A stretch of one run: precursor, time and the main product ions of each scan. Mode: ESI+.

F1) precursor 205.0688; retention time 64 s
100.9334 6
111.0446 7
111.9104 6
114.1364 7
117.1025 6
121.0224 6
138.0548 7
142.0827 6
144.9271 7
145.9256 13
146.9714 15
147.9836 7
153.0379 8
155.1106 9
157.0426 10
158.1971 7
166.0398 7
172.0143 8
178.0255 8
186.9485 8
203.0490 13
205.0674 100

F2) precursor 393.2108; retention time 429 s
164.0627 4
176.1206 4
178.0461 4
187.9261 4
212.1057 5
230.9992 4
248.2591 4
256.0941 4
298.0353 4
300.0281 5
306.8755 5
308.8521 4
312.3352 4
316.8715 4
317.2401 6
322.0617 4
340.0582 4
343.8615 5
358.0091 4
375.1908 4
391.2020 4
393.2085 100

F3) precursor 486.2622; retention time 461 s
77.0014 6
137.1184 9
242.0891 7
262.1094 9
276.1247 5
298.1427 19
300.1183 5
310.0185 5
330.7278 6
361.8385 6
368.1849 6
370.2013 8
371.2074 9
387.4101 6
403.2424 6
406.1573 5
427.0403 8
432.6936 5
438.2550 5
439.2574 87
440.2592 29
486.2584 100

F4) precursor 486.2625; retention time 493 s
93.1089 9
176.1484 10
211.7963 9
213.0727 10
263.1120 11
263.2178 9
265.1685 9
276.1234 10
277.2561 11
288.1584 9
298.1413 11
301.1298 9
324.1965 12
362.8847 9
370.2034 14
371.1998 9
393.4117 10
439.2592 100
440.2601 41
441.2590 16
464.1606 9
486.2601 98

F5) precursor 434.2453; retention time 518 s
96.0803 4
165.1101 4
197.8831 6
199.8421 5
201.1611 4
254.1208 4
259.9570 4
281.0038 4
302.1012 4
331.1531 4
347.1523 5
374.2008 5
376.0716 4
389.2146 7
394.1268 4
406.2503 16
407.2528 5
410.8727 4
414.8521 4
427.4277 4
432.2929 4
434.2434 100

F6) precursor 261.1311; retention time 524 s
121.9589 9
145.9349 6
154.9294 8
171.0261 7
176.9724 7
179.0490 10
198.9648 5
210.9278 7
214.0496 7
215.9085 8
257.9771 6
259.2253 8
261.1299 100

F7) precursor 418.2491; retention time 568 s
140.9581 8
208.0763 8
253.1383 7
278.1352 7
286.0475 7
293.1466 7
294.8324 7
296.2558 8
323.0602 7
328.9645 7
331.1441 10
335.1846 7
356.8815 8
371.6691 11
373.2338 10
374.6758 7
390.2542 22
391.2563 12
392.2562 7
393.0923 8
407.9611 7
418.2475 100

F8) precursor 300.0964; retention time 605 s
108.9529 6
128.1369 7
133.0794 7
162.0273 7
163.0423 5
172.1577 6
173.0703 9
175.0577 32
176.0660 5
198.1797 5
204.8729 5
239.7445 5
240.2347 7
242.9447 7
245.0743 6
256.0054 8
257.2538 10
262.2336 6
275.2643 5
282.2391 5
284.1852 5
300.0950 100

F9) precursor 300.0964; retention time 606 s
89.0630 4
149.1404 4
152.0616 5
157.1047 4
160.0404 7
162.0247 4
175.0604 31
190.9258 4
202.0836 8
208.8488 5
226.7419 4
239.1468 4
245.0897 4
256.0880 4
257.2504 4
265.1583 4
267.1129 5
282.1019 4
283.1659 4
287.9721 4
289.9853 4
300.0944 100

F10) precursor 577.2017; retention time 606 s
137.9119 3
160.0370 3
161.0432 3
175.0601 18
176.0663 3
177.1127 2
202.0755 3
203.0778 3
204.9953 3
241.1516 3
251.1687 2
289.3247 3
298.2525 3
299.0089 3
299.0932 2
300.0937 100
301.0970 15
302.1036 3
322.0835 4
437.1513 3
470.7651 2
532.3368 3

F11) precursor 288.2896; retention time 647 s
75.9311 6
106.0926 8
146.1106 7
169.8959 8
173.8726 6
203.0028 10
210.0070 7
218.0254 7
220.9327 6
228.2762 6
249.9372 6
263.8609 7
280.0601 8
285.2970 8
286.1313 8
286.2021 9
286.2896 6
286.3435 7
288.2894 100

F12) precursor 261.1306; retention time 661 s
123.1091 7
136.1810 7
150.9742 8
161.0587 5
170.9978 5
177.9510 7
192.0692 8
194.9791 5
202.8952 7
213.8520 8
213.8898 5
219.0966 5
226.8832 6
235.9936 5
237.9392 7
261.1301 100

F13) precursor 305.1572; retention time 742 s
53.9506 6
91.0557 7
107.0480 8
144.0035 7
170.9664 7
180.0786 10
181.9396 8
183.8642 6
208.0933 7
212.2395 8
214.8980 7
224.8699 6
227.1799 7
251.3078 8
263.9007 8
274.0407 7
279.9901 6
280.2566 6
299.0298 6
302.9227 7
303.1278 6
305.1577 100

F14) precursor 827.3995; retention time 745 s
137.8793 6
168.1106 5
260.2842 5
277.1764 6
322.2268 5
333.1289 5
337.1426 8
338.1545 5
396.4651 5
400.1751 7
422.9662 7
424.8964 6
425.1932 100
426.1924 26
427.2040 12
451.2079 5
452.2301 6
605.2140 7
610.9809 5
775.2001 5
825.0180 5
827.4007 53

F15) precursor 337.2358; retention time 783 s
127.0379 4
128.8614 4
129.0897 4
159.0947 4
165.0412 4
192.1025 4
202.8897 4
212.0399 4
239.1571 7
253.9085 4
300.2776 5
319.3008 4
335.3051 5
337.2353 100

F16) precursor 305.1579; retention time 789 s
122.0361 6
124.0695 6
143.8581 7
150.0537 8
151.0379 6
151.0644 9
155.9646 6
190.8713 6
192.0941 6
216.0787 6
217.9317 6
218.8788 6
220.9212 6
241.9751 6
246.8947 6
249.1578 7
259.9090 7
263.9062 6
274.9017 7
284.8034 8
303.1333 57
305.1560 100

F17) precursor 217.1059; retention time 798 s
111.1171 15
111.8871 5
114.9414 5
130.0273 7
138.9212 7
176.9782 6
183.9047 5
193.9991 7
194.9845 6
217.1050 100

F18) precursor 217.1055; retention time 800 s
48.9749 5
56.9397 4
72.0267 3
100.9115 4
110.1133 5
111.1175 12
112.1211 4
129.1282 4
133.0521 3
146.9588 4
162.9740 4
163.8212 4
173.0497 3
178.9961 4
199.1085 4
213.9482 6
215.0851 4
215.1288 4
217.1052 100

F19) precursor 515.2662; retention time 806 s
146.0575 5
171.1432 6
199.8895 5
227.1706 5
255.0921 5
255.1461 5
259.0971 5
265.9659 6
274.9901 8
285.8853 5
312.8528 6
358.8573 5
374.6556 6
379.9908 6
393.7861 5
410.7063 5
444.7242 5
446.4552 6
448.2401 6
477.8913 5
488.5710 5
515.2594 100

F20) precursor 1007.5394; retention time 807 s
332.0354 10
357.6704 7
492.3393 8
514.1715 6
515.2606 100
516.2645 46
516.3220 6
516.7950 8
517.2620 13
771.0259 6
909.1155 9
912.6776 8
944.0129 5
954.3117 6
957.9058 6

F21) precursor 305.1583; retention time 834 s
72.9264 5
114.8818 7
161.0688 7
162.8748 6
172.8625 7
196.0060 5
201.9380 6
208.8809 7
214.9332 7
217.8581 7
241.1531 11
251.0367 6
262.8788 7
263.9012 6
277.8629 6
281.9286 6
282.8885 6
302.6860 7
302.9215 7
303.1384 15
305.1590 100

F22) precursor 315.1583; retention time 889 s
56.9382 6
140.9601 6
146.0960 7
171.0060 6
230.8907 5
254.2028 8
254.7806 6
258.9658 9
279.6935 6
281.9615 6
291.9748 6
294.7052 6
309.2128 6
313.0007 6
313.1803 6
313.2328 100
315.1567 41

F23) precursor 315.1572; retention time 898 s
122.0600 5
123.1199 6
136.8202 5
171.0049 11
183.1011 5
189.0148 5
233.1188 4
233.9400 4
244.8281 4
249.9432 4
250.9038 6
252.0938 4
254.9586 6
264.0996 5
273.8889 5
298.2076 4
299.0605 4
300.2112 4
313.1451 5
313.2354 7
315.1574 100

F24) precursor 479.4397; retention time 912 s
115.0012 8
125.1069 9
181.0951 9
194.0852 11
225.1460 14
226.1427 8
227.1350 8
243.1279 9
321.3253 11
322.3283 15
339.3145 10
378.8245 9
422.3634 20
423.3881 9
424.3510 8
424.4248 9
437.7390 12
461.4253 38
462.4301 21
463.4326 9
465.3243 9
479.4380 100

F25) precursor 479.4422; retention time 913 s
65.9673 6
133.0794 6
151.1403 6
228.1618 7
236.9084 6
238.1845 8
310.9232 6
321.3256 42
322.3264 16
323.3315 6
327.2082 7
344.1007 7
405.3635 6
421.3617 19
451.2117 7
459.4231 7
461.4296 45
462.4231 15
463.4383 8
475.6534 6
477.4034 7
479.4400 100

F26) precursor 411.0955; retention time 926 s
188.8609 6
284.2827 5
312.1953 6
331.3981 5
342.6664 5
369.7642 7
371.1642 6
372.1754 5
377.4583 5
389.3089 6
406.3061 6
406.4185 5
409.1909 5
409.2320 7
411.0931 100

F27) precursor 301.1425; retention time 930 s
134.9247 2
176.7816 2
182.0870 2
188.9874 2
199.1556 2
207.2611 2
219.1608 2
237.1747 2
240.9596 2
243.0126 2
249.9789 2
260.1552 2
265.0197 4
266.9874 3
269.9077 2
274.8909 2
281.0506 7
282.0510 5
283.0284 2
299.0600 11
299.1216 2
301.1407 100

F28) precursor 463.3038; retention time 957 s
111.0760 9
156.0900 11
176.0868 8
293.1225 8
337.1532 5
338.8528 8
351.1368 8
362.9301 9
370.1317 9
372.3329 10
377.1954 9
393.2090 9
405.7968 7
434.9950 8
447.4071 7
449.3919 8
460.7663 9
461.2834 7
461.3219 9
463.3041 100

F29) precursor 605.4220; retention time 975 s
129.9975 7
173.0783 16
263.1167 9
265.9751 7
267.0506 7
277.1391 7
294.9439 11
300.9732 11
301.1459 8
323.9214 8
324.9324 9
333.9926 9
341.2923 7
353.2571 8
378.1262 7
392.2308 7
470.7987 8
516.3711 9
536.7948 10
563.0798 11
603.4408 8
605.4199 100

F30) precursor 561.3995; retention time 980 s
162.9100 10
319.8333 7
326.9271 6
459.3821 9
484.3434 8
514.0858 8
558.4420 6
559.3715 5
561.3960 100

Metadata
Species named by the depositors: Microbial and fungal isolates from lichen
Instrument: maXis
This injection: material: agar culture extract
Title: Lichen isolates
